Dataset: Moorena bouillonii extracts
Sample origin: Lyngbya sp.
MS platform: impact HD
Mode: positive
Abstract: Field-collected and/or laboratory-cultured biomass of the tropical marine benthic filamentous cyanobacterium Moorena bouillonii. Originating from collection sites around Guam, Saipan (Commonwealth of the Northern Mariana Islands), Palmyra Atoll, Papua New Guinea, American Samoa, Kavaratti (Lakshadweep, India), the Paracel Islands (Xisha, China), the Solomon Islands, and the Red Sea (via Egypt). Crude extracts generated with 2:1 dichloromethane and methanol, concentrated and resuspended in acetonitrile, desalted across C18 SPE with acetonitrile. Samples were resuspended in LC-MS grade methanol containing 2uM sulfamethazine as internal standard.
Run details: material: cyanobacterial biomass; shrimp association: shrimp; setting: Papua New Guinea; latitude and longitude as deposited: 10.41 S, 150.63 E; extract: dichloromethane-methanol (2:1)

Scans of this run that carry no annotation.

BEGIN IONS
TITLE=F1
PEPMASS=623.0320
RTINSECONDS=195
269.9247 4
289.9316 5
290.9156 4
291.9266 4
331.9451 10
351.9522 7
353.9477 4
393.9645 18
395.9602 4
413.9713 13
415.9675 11
455.9834 17
457.9797 6
475.9904 18
477.9857 31
540.0041 85
541.0063 9
558.0161 29
623.0320 100
END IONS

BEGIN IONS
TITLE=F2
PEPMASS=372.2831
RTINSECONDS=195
85.0327 5
97.0363 5
103.0263 5
105.0424 100
106.0438 13
107.0609 5
109.0738 5
121.0747 6
122.0705 23
125.9675 6
149.1093 6
251.1870 5
283.2096 7
311.9386 7
372.2809 7
END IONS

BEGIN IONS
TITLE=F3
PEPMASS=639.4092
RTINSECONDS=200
331.2168 12
332.2214 2
639.4080 100
END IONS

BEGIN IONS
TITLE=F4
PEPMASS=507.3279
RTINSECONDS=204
319.1050 3
375.1623 9
376.1666 5
381.1865 4
431.2325 3
453.2173 8
505.3035 3
507.3268 100
END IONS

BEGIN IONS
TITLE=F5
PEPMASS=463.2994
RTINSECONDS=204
136.0527 22
153.0807 8
168.0813 32
185.1102 24
291.1990 4
323.2268 25
324.2274 9
337.1511 4
463.2983 100
END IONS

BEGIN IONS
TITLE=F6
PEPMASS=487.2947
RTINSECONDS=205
263.0338 42
264.0388 4
281.0429 2
319.0996 79
320.1025 15
321.1053 3
337.1101 3
375.1647 100
376.1680 25
377.1708 3
393.1785 2
431.2276 9
432.2332 3
484.3179 3
END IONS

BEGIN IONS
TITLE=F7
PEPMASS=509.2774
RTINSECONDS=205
453.2086 10
454.2202 4
507.3271 63
509.2758 100
END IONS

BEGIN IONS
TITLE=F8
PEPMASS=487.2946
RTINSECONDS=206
263.0340 49
264.0375 5
319.0993 84
320.1010 20
337.1132 2
375.1651 100
376.1680 25
377.1692 4
431.2301 7
432.2379 2
END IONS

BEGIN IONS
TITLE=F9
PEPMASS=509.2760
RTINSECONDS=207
397.1388 3
453.2092 14
507.3266 57
509.2754 100
END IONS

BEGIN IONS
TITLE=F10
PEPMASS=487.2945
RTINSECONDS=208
145.0818 4
147.0958 5
263.0343 45
264.0401 6
281.0454 3
319.0989 86
320.1030 22
321.1043 4
337.1083 3
375.1649 100
376.1686 29
377.1707 3
393.1842 3
431.2264 9
432.2450 3
485.2801 3
END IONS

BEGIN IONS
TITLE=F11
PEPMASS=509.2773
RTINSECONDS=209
309.2702 8
453.2116 14
507.2664 7
507.3275 73
509.2748 100
END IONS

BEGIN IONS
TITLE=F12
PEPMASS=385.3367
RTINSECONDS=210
81.0383 14
109.0722 21
135.0934 15
268.2875 100
269.2843 18
283.2546 18
292.2895 28
310.3016 67
311.2962 32
END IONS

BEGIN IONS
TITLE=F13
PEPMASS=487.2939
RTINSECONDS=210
263.0337 28
264.0393 5
319.1002 56
320.1040 17
375.1649 100
376.1674 16
393.1803 5
431.2300 11
432.2369 7
END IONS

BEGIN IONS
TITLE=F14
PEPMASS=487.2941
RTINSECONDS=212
219.0788 4
263.0337 40
264.0390 4
319.0982 62
320.1012 18
337.1111 4
375.1650 100
376.1662 20
377.1703 5
393.1766 6
431.2283 12
485.2797 4
END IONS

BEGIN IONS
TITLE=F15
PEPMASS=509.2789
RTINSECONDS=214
318.1072 4
453.2148 6
507.3292 11
509.2770 100
END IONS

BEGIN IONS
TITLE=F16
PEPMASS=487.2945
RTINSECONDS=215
263.0346 34
264.0397 8
281.0436 4
319.1002 65
320.1035 9
375.1659 100
376.1711 28
377.1671 3
393.1761 3
431.2291 11
432.2376 5
END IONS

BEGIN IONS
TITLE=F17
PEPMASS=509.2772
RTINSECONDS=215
453.2097 11
454.2137 7
471.2222 5
507.3193 10
509.2768 100
END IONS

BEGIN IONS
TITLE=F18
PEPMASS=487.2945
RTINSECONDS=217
263.0346 41
264.0398 6
319.0997 78
320.1037 13
321.1123 3
375.1643 100
376.1687 28
393.1768 6
431.2301 14
432.2318 3
487.2923 3
END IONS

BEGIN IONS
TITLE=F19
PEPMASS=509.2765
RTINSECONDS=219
453.2138 9
507.3224 6
509.2757 100
END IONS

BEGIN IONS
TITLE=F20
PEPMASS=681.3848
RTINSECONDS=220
425.2090 19
426.2098 7
507.2918 6
508.3018 2
681.3831 100
END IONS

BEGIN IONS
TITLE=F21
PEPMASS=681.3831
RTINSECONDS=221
105.0463 1
175.0923 1
215.0735 1
251.1121 3
252.1161 1
355.2728 1
386.2577 1
425.2084 22
426.2157 2
487.2667 1
507.2907 5
508.2924 3
678.4113 1
679.3497 1
681.3829 100
END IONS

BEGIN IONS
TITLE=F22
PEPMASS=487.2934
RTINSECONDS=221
133.0752 6
147.0942 6
161.1118 6
193.1047 5
235.1182 5
263.0335 37
264.0401 8
319.0993 60
320.1033 24
321.1065 6
337.1137 5
375.1643 100
376.1700 21
431.2292 12
452.2494 10
END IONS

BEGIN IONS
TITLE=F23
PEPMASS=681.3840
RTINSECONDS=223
147.0549 1
251.1108 3
252.1171 1
279.1467 4
355.2721 1
425.2091 18
426.2137 4
427.2206 1
507.2896 7
508.3004 2
637.3905 1
678.4086 1
681.3832 100
END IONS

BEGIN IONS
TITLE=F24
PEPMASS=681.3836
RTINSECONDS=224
81.0396 1
142.0617 1
161.0763 1
215.0736 1
219.1569 1
251.1110 4
252.1209 1
279.1460 4
280.1431 1
311.2397 1
355.2794 1
425.2100 21
426.2169 5
427.2123 1
507.2944 6
508.2972 2
509.3004 1
679.4224 1
681.3848 100
END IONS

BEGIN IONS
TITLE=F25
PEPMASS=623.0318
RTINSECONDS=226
269.9258 4
287.9372 4
289.9323 6
290.9160 4
331.9445 11
351.9521 8
353.9477 4
373.9578 4
393.9653 18
395.9590 4
413.9718 12
415.9676 10
455.9835 17
457.9801 5
475.9901 18
477.9859 31
478.9839 4
540.0044 84
541.0067 10
558.0157 29
623.0319 100
END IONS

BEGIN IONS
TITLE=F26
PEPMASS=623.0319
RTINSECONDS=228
125.9663 5
269.9239 4
287.9363 4
289.9325 8
331.9441 10
333.9413 4
351.9519 9
353.9467 4
373.9555 4
393.9647 22
413.9720 12
415.9681 13
455.9837 18
457.9779 5
475.9901 19
477.9863 33
478.9823 4
540.0042 93
541.0076 10
558.0159 32
559.0187 4
623.0324 100
END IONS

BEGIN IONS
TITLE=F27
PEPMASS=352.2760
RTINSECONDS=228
83.0560 38
98.0284 48
116.0441 92
149.1096 38
151.1266 45
310.3415 45
352.2769 100
END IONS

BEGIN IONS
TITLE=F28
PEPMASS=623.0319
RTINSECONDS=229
289.9315 7
290.9175 4
329.9479 4
331.9443 10
351.9523 8
353.9475 4
373.9570 4
393.9649 20
395.9594 4
413.9710 12
415.9668 13
455.9836 18
457.9793 5
475.9906 18
477.9865 32
478.9826 4
540.0039 87
541.0063 9
558.0153 29
623.0314 100
END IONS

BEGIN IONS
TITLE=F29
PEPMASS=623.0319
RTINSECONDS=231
269.9242 4
287.9358 4
289.9335 6
290.9159 4
329.9485 4
331.9453 11
351.9510 9
353.9460 5
373.9568 4
393.9644 23
395.9610 4
413.9719 13
415.9678 12
455.9836 18
457.9799 6
475.9909 20
477.9857 33
478.9831 4
540.0045 88
541.0063 10
558.0152 28
623.0313 100
END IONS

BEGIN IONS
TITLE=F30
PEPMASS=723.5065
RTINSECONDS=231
151.1257 3
331.2900 3
345.3039 2
435.3450 3
449.3541 4
469.4005 3
470.4052 3
487.4098 4
488.4136 2
505.3981 2
543.4410 10
544.4389 4
561.4484 100
562.4529 47
563.4543 12
END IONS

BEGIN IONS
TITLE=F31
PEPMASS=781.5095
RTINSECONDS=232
511.2835 13
512.2907 3
779.4883 6
781.5087 100
END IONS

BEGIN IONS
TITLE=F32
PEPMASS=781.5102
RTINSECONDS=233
309.2282 3
511.2823 17
512.2886 3
779.4944 21
781.5092 100
END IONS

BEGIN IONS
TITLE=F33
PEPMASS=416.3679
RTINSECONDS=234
88.0448 8
114.0645 12
132.0773 73
133.0791 10
150.0896 5
311.2859 100
312.2899 19
313.2883 6
416.3685 33
END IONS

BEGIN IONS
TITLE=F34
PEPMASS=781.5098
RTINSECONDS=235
153.0676 3
253.2020 5
509.2699 12
511.2862 25
512.2830 7
778.5489 3
779.4940 97
781.5098 100
END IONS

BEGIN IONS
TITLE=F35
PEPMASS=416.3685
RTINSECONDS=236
95.0595 7
114.0641 10
132.0771 90
150.0934 12
242.9530 5
311.2871 100
312.2888 26
416.3705 17
END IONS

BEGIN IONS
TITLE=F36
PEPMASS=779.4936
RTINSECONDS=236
181.0636 4
367.2085 6
509.2677 10
511.2837 24
512.2875 4
776.4770 5
777.5403 8
779.4940 100
END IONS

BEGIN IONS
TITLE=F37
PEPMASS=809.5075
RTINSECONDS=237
321.1971 5
509.2672 23
510.2639 5
511.2891 17
807.4931 25
809.5048 100
END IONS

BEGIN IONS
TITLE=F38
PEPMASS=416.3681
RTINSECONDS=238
114.0639 16
119.0625 8
132.0778 82
133.0786 7
150.0891 10
311.2835 100
312.2871 26
416.3698 29
END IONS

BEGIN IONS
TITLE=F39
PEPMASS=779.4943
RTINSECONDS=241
123.0153 1
291.1837 1
311.2829 1
400.2755 17
401.2807 4
430.3878 1
509.2688 8
510.2743 2
511.2856 11
512.2901 2
533.3185 1
617.4553 1
779.4936 100
END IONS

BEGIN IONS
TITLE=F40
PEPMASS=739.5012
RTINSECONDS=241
109.0736 12
133.0770 6
135.0936 5
141.1037 7
147.0939 6
155.0862 12
167.1213 6
205.1788 6
217.1770 5
223.1903 25
235.1914 7
251.1874 56
252.1883 7
269.1971 6
309.2315 93
310.2362 21
325.2273 65
326.2331 12
400.2767 7
559.4349 100
560.4370 42
561.4427 12
END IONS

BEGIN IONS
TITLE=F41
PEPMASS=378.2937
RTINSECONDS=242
81.0376 6
83.0544 10
107.0570 4
109.0722 9
121.0752 12
122.0341 3
125.0704 5
135.0569 13
135.0933 6
138.1044 22
139.1063 4
148.0893 7
149.1069 5
163.0522 4
166.1020 92
167.1067 10
177.1466 4
184.1140 100
185.1171 9
196.1601 5
247.9115 4
378.2928 17
END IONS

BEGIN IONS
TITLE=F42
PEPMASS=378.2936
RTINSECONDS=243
83.0545 4
95.0561 5
97.0716 4
107.0575 9
109.0742 6
111.0540 4
111.0889 5
121.0757 5
125.0691 5
135.0549 9
135.0927 4
137.1066 4
138.1046 24
148.0875 4
166.1016 92
167.1050 11
177.1422 4
184.1146 100
185.1174 9
195.1564 5
294.1942 5
378.2923 21
END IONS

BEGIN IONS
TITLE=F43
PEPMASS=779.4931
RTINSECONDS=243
291.1852 2
400.2760 90
401.2804 25
402.2828 2
509.2698 7
510.2764 3
511.2864 10
512.2883 3
777.4736 3
779.4937 100
END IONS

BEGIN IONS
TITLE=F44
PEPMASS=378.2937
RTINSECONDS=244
81.0389 5
83.0542 5
84.0104 3
95.0557 5
107.0568 5
109.0734 7
111.0887 3
121.0751 12
123.0909 3
135.0563 12
135.0932 5
137.1089 3
138.1043 26
148.0906 5
166.1019 90
167.1047 8
177.1429 12
184.1141 100
185.1181 7
195.1570 6
329.2373 3
378.2938 16
END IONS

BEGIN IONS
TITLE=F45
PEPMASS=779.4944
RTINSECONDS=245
251.1882 1
291.1852 2
293.1947 1
303.1697 1
309.2307 1
319.1462 1
325.2332 1
337.1526 1
344.2055 1
347.2111 1
398.3913 1
399.3986 1
400.2776 16
401.2790 3
402.2866 1
509.2675 7
510.2736 3
511.2851 11
512.2881 3
529.3494 1
777.4795 14
779.4942 100
END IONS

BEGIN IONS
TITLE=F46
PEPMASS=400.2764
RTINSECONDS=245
97.0351 1
100.0835 1
105.0419 1
115.9324 1
130.0985 11
131.1003 1
133.9472 1
166.1401 1
206.0996 2
362.3649 1
380.3825 3
398.2629 3
398.3924 6
400.2762 100
END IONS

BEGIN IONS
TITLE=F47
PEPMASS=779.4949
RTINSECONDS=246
202.0995 2
291.1865 3
325.2250 1
398.3924 3
400.2748 38
401.2791 11
402.2785 2
509.2712 13
510.2719 4
511.2841 10
512.2908 2
513.2926 2
777.3987 1
777.4781 29
779.4940 100
END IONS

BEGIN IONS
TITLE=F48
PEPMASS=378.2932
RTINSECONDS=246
81.0387 5
83.0534 4
107.0561 9
109.0735 9
111.0548 4
111.0905 4
121.0778 7
123.0899 4
125.0701 4
135.0576 9
135.0938 5
138.1037 31
148.0898 5
164.0853 6
166.1015 88
167.1030 8
177.1430 9
184.1137 100
185.1177 12
195.1558 4
329.2422 6
378.2925 20
END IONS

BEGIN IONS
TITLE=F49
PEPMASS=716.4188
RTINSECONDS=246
121.0030 10
122.0306 11
148.0500 13
188.0873 12
202.1026 54
203.1102 9
269.1365 8
283.1558 26
284.1533 8
287.1487 26
301.1666 88
302.1695 15
398.2197 9
399.2246 7
400.2365 21
400.2756 13
446.1927 35
464.2036 87
465.2092 32
466.1996 7
697.1843 10
716.4170 100
END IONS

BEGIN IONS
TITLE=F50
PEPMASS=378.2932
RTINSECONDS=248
81.0391 3
83.0529 6
95.0545 3
97.0724 3
107.0569 12
109.0725 7
111.0523 5
121.0766 11
125.0716 3
135.0556 10
135.0930 3
138.1030 27
139.0874 3
148.0878 6
166.1016 95
167.1050 7
177.1450 9
184.1144 100
185.1171 9
195.1572 4
329.2371 3
378.2926 22
END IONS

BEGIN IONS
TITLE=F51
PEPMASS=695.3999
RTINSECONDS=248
161.0758 1
265.1283 1
279.1442 4
392.1450 1
400.2658 1
424.2068 1
439.2268 13
440.2314 4
441.2351 1
521.3079 3
522.3106 1
693.3797 1
695.3982 100
END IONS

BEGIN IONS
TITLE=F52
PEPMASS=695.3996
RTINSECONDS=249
265.1283 1
279.1448 5
280.1497 1
392.1443 1
439.2253 16
440.2295 5
521.3037 1
522.3084 1
695.3990 100
END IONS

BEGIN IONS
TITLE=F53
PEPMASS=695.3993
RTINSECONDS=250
265.1298 1
279.1451 5
280.1488 1
439.2265 17
440.2306 4
521.3091 2
522.3113 1
695.3991 100
END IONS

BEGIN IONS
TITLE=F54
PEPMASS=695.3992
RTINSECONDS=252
265.1284 1
279.1457 4
439.2263 17
440.2285 4
521.3071 3
695.3986 100
END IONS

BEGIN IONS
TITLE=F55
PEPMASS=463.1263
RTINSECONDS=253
73.0136 4
149.0227 5
167.0354 7
207.0153 14
208.0154 4
223.0484 52
224.0485 14
225.0277 90
226.0285 18
227.0073 6
227.0244 9
266.9864 7
281.0390 32
282.0371 8
283.0254 7
284.9979 12
297.0705 4
299.0511 100
300.0513 27
301.0506 11
355.0631 10
356.0640 4
END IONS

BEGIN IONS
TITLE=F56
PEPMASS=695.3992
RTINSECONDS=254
265.1289 1
279.1446 5
280.1472 1
439.2252 16
440.2304 4
521.3033 2
522.3101 1
651.4138 1
695.3989 100
END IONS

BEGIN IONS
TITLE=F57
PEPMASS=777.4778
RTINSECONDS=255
85.0361 1
291.1812 2
325.2238 2
485.1038 1
509.2708 15
510.2682 4
511.2814 2
695.4070 1
775.5007 2
777.4788 100
END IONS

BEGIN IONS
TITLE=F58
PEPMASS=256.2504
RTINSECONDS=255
81.0386 3
88.0448 7
97.0336 4
102.0638 14
116.0807 3
212.2208 3
214.1988 3
256.2506 100
END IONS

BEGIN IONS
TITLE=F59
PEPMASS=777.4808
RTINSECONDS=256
291.1802 2
347.2103 1
509.2718 16
510.2764 7
511.2842 2
775.4387 2
775.4927 2
777.4781 100
END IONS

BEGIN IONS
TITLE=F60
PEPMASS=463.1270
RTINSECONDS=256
149.0223 6
167.0334 6
207.0168 18
208.0163 5
208.9952 4
223.0479 54
224.0488 11
225.0275 83
226.0275 17
227.0268 8
266.9879 8
281.0387 29
282.0409 7
283.0205 9
284.9966 12
286.9960 6
297.0704 5
299.0508 100
300.0508 29
301.0490 12
355.0609 13
356.0631 6
END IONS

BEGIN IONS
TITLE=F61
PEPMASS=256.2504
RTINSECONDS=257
74.0266 3
83.0542 2
85.0345 3
88.0453 11
93.0401 2
97.0728 2
102.0630 9
107.0564 3
116.0794 3
121.0757 2
130.0982 2
135.0902 2
149.1088 2
158.1339 2
172.1495 2
186.1647 2
256.2504 100
END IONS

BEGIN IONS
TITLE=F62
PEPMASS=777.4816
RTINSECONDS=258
223.0762 2
251.1857 2
291.1797 3
509.2733 22
510.2705 5
511.2762 2
597.4400 2
774.7576 2
775.4921 4
777.4782 100
END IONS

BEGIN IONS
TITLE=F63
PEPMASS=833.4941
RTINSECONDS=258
75.0115 15
85.0333 6
95.0558 5
99.0155 24
111.0172 42
115.0484 23
137.1066 12
141.0684 8
143.0475 100
144.0493 8
165.1059 7
175.0771 21
207.1203 22
225.1324 24
226.1348 7
243.1446 31
244.1507 6
465.2794 5
467.2934 5
485.3080 10
777.4839 7
778.4742 6
END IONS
